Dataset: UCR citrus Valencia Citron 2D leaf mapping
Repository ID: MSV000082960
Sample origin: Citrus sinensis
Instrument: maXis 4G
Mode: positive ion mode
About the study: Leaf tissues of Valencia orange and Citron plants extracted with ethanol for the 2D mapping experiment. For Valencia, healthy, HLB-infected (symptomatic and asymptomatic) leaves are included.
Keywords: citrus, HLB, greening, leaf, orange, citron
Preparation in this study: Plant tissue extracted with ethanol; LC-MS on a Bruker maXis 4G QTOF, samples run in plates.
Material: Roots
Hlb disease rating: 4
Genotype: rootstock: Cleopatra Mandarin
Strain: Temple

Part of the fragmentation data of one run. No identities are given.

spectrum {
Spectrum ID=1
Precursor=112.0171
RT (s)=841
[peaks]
88.0041 [27]
89.0013 [11]
89.9986 [10]
93.9989 [11]
97.0093 [100]
98.0075 [32]
101.0073 [16]
104.9614 [12]
106.0137 [58]
107.0102 [31]
}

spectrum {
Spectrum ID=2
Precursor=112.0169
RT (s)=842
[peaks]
79.0003 [10]
87.9805 [11]
88.0029 [43]
97.0081 [100]
97.1122 [11]
98.0072 [37]
101.0073 [17]
106.0149 [99]
107.0103 [13]
109.0163 [49]
}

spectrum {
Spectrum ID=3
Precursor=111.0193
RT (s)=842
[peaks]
84.0527 [12]
88.0015 [23]
89.0031 [31]
97.0087 [100]
98.0031 [35]
100.0134 [10]
106.0123 [54]
107.0119 [13]
108.0114 [13]
109.0191 [20]
}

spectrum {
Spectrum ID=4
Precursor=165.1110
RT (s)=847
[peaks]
81.0684 [15]
82.0630 [24]
83.0594 [10]
119.9734 [14]
124.0800 [24]
125.0892 [14]
137.1317 [14]
148.0892 [10]
165.1121 [100]
}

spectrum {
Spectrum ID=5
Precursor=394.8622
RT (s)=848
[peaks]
90.9757 [16]
158.9615 [41]
171.0897 [8]
176.9712 [8]
226.9211 [10]
226.9512 [100]
268.9647 [8]
293.1137 [7]
337.1101 [7]
352.8064 [7]
}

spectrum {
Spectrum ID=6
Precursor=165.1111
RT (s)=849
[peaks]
80.9461 [6]
83.0555 [15]
84.0602 [7]
123.0885 [5]
124.0837 [35]
125.0820 [15]
148.0880 [5]
149.0742 [6]
155.9957 [6]
165.1089 [100]
}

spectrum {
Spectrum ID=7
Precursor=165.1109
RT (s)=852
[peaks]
94.0670 [3]
123.0814 [7]
124.0834 [11]
137.0693 [7]
138.0966 [4]
138.9798 [8]
147.0922 [8]
148.0828 [15]
149.0946 [5]
165.1120 [100]
}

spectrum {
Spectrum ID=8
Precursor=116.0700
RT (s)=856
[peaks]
88.0480 [5]
116.0691 [100]
}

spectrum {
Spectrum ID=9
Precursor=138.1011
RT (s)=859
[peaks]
109.0744 [12]
118.9633 [7]
119.0573 [7]
119.9590 [9]
121.0752 [5]
122.0733 [6]
138.1027 [100]
}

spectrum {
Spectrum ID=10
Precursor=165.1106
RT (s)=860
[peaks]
80.9465 [8]
83.0597 [28]
109.0744 [9]
123.0908 [14]
124.0874 [27]
125.0680 [7]
125.0885 [15]
146.0573 [8]
147.0961 [10]
165.1091 [100]
}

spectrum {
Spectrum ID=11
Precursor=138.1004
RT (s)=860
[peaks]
98.0570 [9]
118.0650 [8]
138.1007 [100]
}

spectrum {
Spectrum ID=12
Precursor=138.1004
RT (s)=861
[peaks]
82.0498 [8]
97.0754 [7]
116.9665 [5]
118.9597 [8]
121.0775 [8]
138.1011 [100]
}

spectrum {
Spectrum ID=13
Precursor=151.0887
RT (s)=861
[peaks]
108.8944 [8]
109.0615 [8]
110.0795 [7]
116.0481 [14]
122.0461 [8]
124.0841 [10]
151.0872 [100]
}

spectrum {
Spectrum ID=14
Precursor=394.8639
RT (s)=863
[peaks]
80.9483 [15]
90.9740 [72]
103.0649 [13]
140.0614 [11]
143.1528 [12]
158.9639 [42]
190.8997 [10]
218.9268 [13]
226.9477 [100]
393.2091 [28]
}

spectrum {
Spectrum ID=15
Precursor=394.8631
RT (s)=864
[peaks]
80.9448 [11]
90.9750 [22]
140.0713 [7]
158.9641 [32]
158.9863 [8]
190.9032 [10]
225.0181 [9]
226.9483 [100]
280.7890 [7]
327.1658 [8]
}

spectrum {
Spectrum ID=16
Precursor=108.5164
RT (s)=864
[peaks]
83.0477 [58]
106.0140 [100]
}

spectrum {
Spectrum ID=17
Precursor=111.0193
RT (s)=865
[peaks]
87.8919 [19]
88.0043 [100]
88.9988 [16]
92.0689 [20]
97.0090 [94]
99.0051 [20]
100.0094 [29]
106.0142 [82]
107.0113 [32]
111.0199 [32]
}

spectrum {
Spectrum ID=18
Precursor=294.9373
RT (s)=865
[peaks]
90.9738 [54]
107.9671 [9]
115.9633 [9]
140.9709 [8]
158.9630 [100]
159.9617 [8]
160.0327 [8]
176.9694 [13]
226.9516 [37]
249.0561 [8]
}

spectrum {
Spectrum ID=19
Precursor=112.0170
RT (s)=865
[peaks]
88.0026 [31]
88.9991 [11]
93.0044 [13]
97.0075 [100]
98.0063 [31]
98.9591 [14]
98.9876 [14]
100.0129 [11]
106.0138 [37]
107.0132 [49]
}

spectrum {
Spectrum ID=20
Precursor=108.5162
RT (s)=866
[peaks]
81.0420 [89]
106.0169 [100]
}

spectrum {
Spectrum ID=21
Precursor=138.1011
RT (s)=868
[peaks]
80.9472 [5]
97.0741 [4]
116.9715 [6]
121.0799 [4]
125.9591 [4]
128.0303 [6]
138.1024 [100]
}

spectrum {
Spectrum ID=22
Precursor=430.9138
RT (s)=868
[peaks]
80.9451 [19]
90.9743 [57]
158.9606 [51]
184.8892 [15]
226.9086 [16]
226.9495 [100]
232.9870 [10]
296.0182 [14]
315.1914 [12]
362.9265 [11]
}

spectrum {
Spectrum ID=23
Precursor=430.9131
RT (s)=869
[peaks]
90.9734 [21]
99.1020 [9]
118.9981 [8]
158.9596 [17]
226.9499 [100]
296.8660 [9]
362.9275 [18]
388.8480 [12]
427.9813 [14]
429.2922 [8]
}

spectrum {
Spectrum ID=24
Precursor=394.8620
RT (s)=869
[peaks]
158.9617 [64]
169.0616 [7]
208.9103 [13]
226.9496 [100]
227.8769 [8]
288.9826 [10]
302.8255 [11]
321.1382 [10]
334.9712 [10]
379.3087 [8]
}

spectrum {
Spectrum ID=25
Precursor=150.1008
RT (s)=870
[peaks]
80.9465 [33]
82.9419 [7]
95.0623 [9]
110.0696 [17]
123.0505 [9]
123.0829 [10]
133.0735 [9]
150.1016 [100]
}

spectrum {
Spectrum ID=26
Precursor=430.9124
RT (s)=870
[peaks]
90.9755 [38]
158.9623 [52]
176.9720 [11]
226.9486 [100]
227.9439 [27]
294.9362 [24]
362.9034 [16]
365.0681 [14]
414.9939 [13]
428.7155 [12]
}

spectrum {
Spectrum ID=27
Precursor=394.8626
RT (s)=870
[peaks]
90.9750 [32]
123.9428 [11]
132.9861 [15]
158.9634 [86]
190.8997 [19]
200.9445 [11]
221.0227 [14]
226.9498 [100]
256.9595 [20]
393.1227 [11]
}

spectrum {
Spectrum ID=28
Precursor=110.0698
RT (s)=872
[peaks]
88.0034 [5]
97.0091 [9]
98.0067 [4]
110.0703 [100]
}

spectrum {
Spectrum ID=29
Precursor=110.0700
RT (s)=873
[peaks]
88.0708 [2]
97.0080 [10]
102.0437 [3]
106.0104 [2]
110.0695 [100]
}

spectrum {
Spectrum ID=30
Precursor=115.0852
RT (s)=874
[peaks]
74.9371 [4]
92.9456 [6]
110.9537 [4]
115.0839 [100]
}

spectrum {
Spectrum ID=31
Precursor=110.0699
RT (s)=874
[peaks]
83.0584 [1]
88.0025 [5]
88.9987 [2]
98.0069 [2]
99.0672 [3]
100.0089 [2]
100.9418 [2]
106.0131 [10]
110.0698 [100]
}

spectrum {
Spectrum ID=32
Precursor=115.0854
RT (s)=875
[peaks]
100.0013 [3]
115.0851 [100]
}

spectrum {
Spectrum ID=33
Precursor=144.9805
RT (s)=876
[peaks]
121.9646 [100]
123.9627 [9]
131.9603 [5]
144.9805 [59]
}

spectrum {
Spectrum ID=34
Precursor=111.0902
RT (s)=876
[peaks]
82.9367 [1]
88.0062 [2]
89.0007 [1]
97.0096 [12]
98.0056 [4]
106.0117 [4]
107.0131 [3]
108.9683 [1]
109.0252 [1]
111.0903 [100]
}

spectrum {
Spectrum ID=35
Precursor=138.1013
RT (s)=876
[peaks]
83.0123 [6]
96.0608 [4]
96.0788 [4]
97.0749 [16]
98.0676 [4]
120.0775 [3]
123.0647 [3]
125.0662 [3]
138.1002 [100]
}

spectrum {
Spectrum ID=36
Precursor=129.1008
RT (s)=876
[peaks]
87.0903 [12]
88.0644 [10]
103.0627 [7]
116.9611 [4]
117.9754 [4]
129.0993 [100]
}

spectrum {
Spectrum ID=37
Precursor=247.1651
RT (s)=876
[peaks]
124.0856 [100]
125.0852 [13]
148.0839 [18]
149.0879 [8]
165.1080 [11]
188.1145 [6]
189.1020 [5]
206.1438 [9]
240.8597 [6]
247.1629 [62]
}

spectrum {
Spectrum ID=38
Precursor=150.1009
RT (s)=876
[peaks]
82.0625 [6]
94.0677 [6]
122.0820 [5]
124.8683 [3]
132.0824 [7]
133.0575 [6]
133.0736 [12]
133.1003 [4]
134.0763 [5]
150.1011 [100]
}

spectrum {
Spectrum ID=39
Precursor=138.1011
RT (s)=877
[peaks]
82.0495 [4]
115.9633 [4]
120.0661 [4]
121.0759 [7]
122.0742 [7]
136.0837 [2]
138.1011 [100]
}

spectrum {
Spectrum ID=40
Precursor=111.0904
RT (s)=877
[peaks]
79.0016 [6]
88.0042 [21]
89.0032 [10]
97.0085 [59]
98.0052 [17]
100.0110 [25]
106.0135 [38]
107.0117 [6]
109.0164 [8]
111.0911 [100]
}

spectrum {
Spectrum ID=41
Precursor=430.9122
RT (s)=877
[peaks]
80.9489 [8]
90.9768 [10]
158.9650 [47]
216.9520 [9]
226.9482 [100]
314.8177 [11]
362.9262 [12]
365.1201 [9]
382.8401 [11]
428.2988 [8]
}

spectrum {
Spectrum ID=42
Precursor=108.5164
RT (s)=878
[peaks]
97.0124 [44]
97.9966 [61]
98.0114 [100]
105.0137 [49]
106.0153 [93]
}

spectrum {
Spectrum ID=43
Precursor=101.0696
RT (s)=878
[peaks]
89.0023 [5]
94.9353 [2]
97.0087 [2]
97.9816 [2]
98.0083 [11]
99.0045 [2]
101.0695 [100]
}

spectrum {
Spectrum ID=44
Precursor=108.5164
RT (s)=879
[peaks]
87.0018 [19]
89.0048 [7]
96.0092 [12]
97.0059 [14]
97.9445 [4]
98.0126 [100]
99.9448 [3]
100.0132 [4]
104.0347 [6]
107.0161 [15]
}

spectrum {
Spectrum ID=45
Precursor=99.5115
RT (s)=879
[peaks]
78.9990 [3]
87.0045 [3]
88.0041 [40]
89.0018 [5]
96.0083 [3]
97.0092 [100]
98.0067 [17]
}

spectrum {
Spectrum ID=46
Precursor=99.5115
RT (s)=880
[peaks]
78.9992 [5]
87.0036 [19]
88.0034 [30]
92.9491 [3]
96.0081 [11]
97.0086 [100]
98.0067 [18]
}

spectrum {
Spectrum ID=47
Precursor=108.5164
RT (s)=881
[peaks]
86.0044 [15]
87.0029 [100]
87.0448 [3]
88.0063 [4]
90.9492 [4]
95.0082 [4]
96.0079 [63]
97.0111 [11]
98.0121 [17]
105.0132 [5]
}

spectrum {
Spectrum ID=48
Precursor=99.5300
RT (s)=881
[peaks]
76.9310 [3]
78.9981 [5]
87.0030 [57]
88.0044 [33]
88.0240 [9]
96.0091 [43]
97.0095 [100]
98.0054 [24]
}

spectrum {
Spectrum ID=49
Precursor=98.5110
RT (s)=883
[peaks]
86.0070 [7]
86.9091 [4]
87.0031 [100]
87.0479 [6]
88.0222 [12]
90.9468 [11]
95.0109 [13]
95.9394 [4]
96.0082 [76]
97.0071 [17]
}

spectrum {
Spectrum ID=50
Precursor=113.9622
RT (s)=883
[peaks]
75.9443 [1]
90.9468 [31]
91.0003 [2]
93.9556 [1]
98.0034 [1]
99.0044 [4]
100.9431 [4]
108.0070 [2]
108.9556 [7]
113.9624 [100]
}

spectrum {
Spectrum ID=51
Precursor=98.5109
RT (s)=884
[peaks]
77.9985 [6]
87.0028 [100]
88.0211 [10]
90.9493 [4]
95.0087 [3]
96.0080 [97]
97.0079 [6]
}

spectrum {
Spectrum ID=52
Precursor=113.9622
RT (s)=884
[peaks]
89.9491 [1]
90.9464 [23]
99.0032 [2]
100.0247 [1]
100.9417 [4]
108.0104 [2]
108.9576 [9]
109.0107 [1]
113.9623 [100]
}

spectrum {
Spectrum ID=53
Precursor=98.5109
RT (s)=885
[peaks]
77.9975 [4]
86.0043 [6]
87.0030 [89]
90.9472 [11]
95.0146 [3]
96.0083 [100]
97.0105 [3]
}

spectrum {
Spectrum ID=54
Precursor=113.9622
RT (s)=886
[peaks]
89.9993 [2]
90.9461 [28]
91.0010 [1]
93.9540 [1]
100.9407 [5]
108.0125 [1]
108.9576 [8]
113.9622 [100]
}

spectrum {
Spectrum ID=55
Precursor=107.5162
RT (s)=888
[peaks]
86.0052 [100]
86.0748 [10]
87.0021 [24]
95.0118 [39]
96.0119 [12]
97.0052 [9]
104.0168 [12]
}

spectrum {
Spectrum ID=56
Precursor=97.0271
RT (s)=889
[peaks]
78.9928 [4]
87.0034 [100]
94.0124 [4]
}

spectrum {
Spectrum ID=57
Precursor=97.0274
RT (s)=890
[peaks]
77.0009 [8]
77.9966 [4]
87.0034 [100]
95.0094 [12]
}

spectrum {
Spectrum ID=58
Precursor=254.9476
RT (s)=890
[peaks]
169.9338 [19]
203.9423 [24]
213.9231 [100]
216.9378 [13]
219.9399 [14]
219.9626 [13]
231.8875 [21]
231.9324 [38]
236.9400 [15]
254.9450 [35]
}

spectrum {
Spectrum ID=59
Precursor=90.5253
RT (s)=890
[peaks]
77.9983 [8]
79.0165 [10]
87.0026 [100]
88.0072 [7]
88.0210 [29]
}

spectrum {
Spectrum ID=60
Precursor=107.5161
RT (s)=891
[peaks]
86.0069 [100]
86.1231 [30]
88.9462 [27]
93.0199 [31]
95.0118 [26]
97.0061 [19]
}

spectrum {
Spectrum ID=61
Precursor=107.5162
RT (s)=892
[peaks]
77.0007 [15]
86.0076 [38]
86.0368 [13]
86.0983 [17]
87.0012 [46]
95.0079 [100]
96.0076 [45]
97.9489 [13]
99.0143 [16]
104.0162 [41]
}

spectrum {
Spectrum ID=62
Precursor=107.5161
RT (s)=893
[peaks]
81.0004 [12]
86.0057 [100]
87.0026 [18]
95.0099 [38]
96.0086 [42]
97.0048 [9]
97.9525 [16]
101.0239 [17]
102.9487 [12]
104.0371 [17]
}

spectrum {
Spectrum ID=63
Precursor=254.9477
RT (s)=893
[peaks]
169.9294 [21]
185.9320 [16]
198.9286 [15]
213.9226 [100]
230.9263 [22]
231.8938 [24]
231.9322 [20]
236.9363 [29]
238.9379 [17]
254.9497 [55]
}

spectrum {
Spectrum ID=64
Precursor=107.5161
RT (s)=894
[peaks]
86.0056 [86]
87.0034 [67]
95.0095 [100]
96.0053 [25]
}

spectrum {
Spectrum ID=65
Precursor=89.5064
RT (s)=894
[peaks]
77.9978 [6]
86.0056 [4]
87.0033 [100]
}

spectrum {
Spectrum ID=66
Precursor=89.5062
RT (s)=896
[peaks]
78.0006 [3]
86.0051 [6]
87.0033 [100]
}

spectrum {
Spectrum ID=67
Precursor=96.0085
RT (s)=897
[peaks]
78.0003 [16]
86.0074 [23]
87.0034 [100]
88.9518 [8]
96.0081 [93]
}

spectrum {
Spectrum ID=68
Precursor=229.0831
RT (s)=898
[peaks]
114.9702 [14]
118.9410 [9]
128.9488 [14]
145.9265 [7]
163.9378 [27]
181.9493 [41]
186.9542 [43]
204.9633 [26]
226.9533 [7]
229.0846 [100]
}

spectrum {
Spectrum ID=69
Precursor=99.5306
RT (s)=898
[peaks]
79.0212 [5]
86.0041 [10]
87.0037 [100]
88.0229 [7]
90.9465 [6]
95.0105 [5]
96.0087 [60]
97.0089 [11]
97.0298 [6]
98.0063 [5]
}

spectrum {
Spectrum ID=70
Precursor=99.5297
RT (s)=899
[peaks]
77.0018 [5]
77.9973 [9]
79.0176 [5]
87.0035 [100]
88.0025 [5]
90.9479 [13]
95.0111 [11]
96.0091 [76]
97.0084 [6]
98.0177 [5]
}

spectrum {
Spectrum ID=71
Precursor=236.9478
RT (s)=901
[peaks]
168.9220 [45]
169.9275 [35]
178.9164 [20]
186.9310 [50]
201.9212 [34]
213.9212 [100]
215.9168 [21]
226.9193 [16]
231.8889 [28]
231.9337 [49]
}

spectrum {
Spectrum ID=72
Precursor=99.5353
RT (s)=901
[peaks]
77.9982 [9]
79.0175 [4]
86.0078 [5]
87.0035 [100]
88.0030 [4]
90.9458 [11]
96.0087 [59]
97.0109 [11]
}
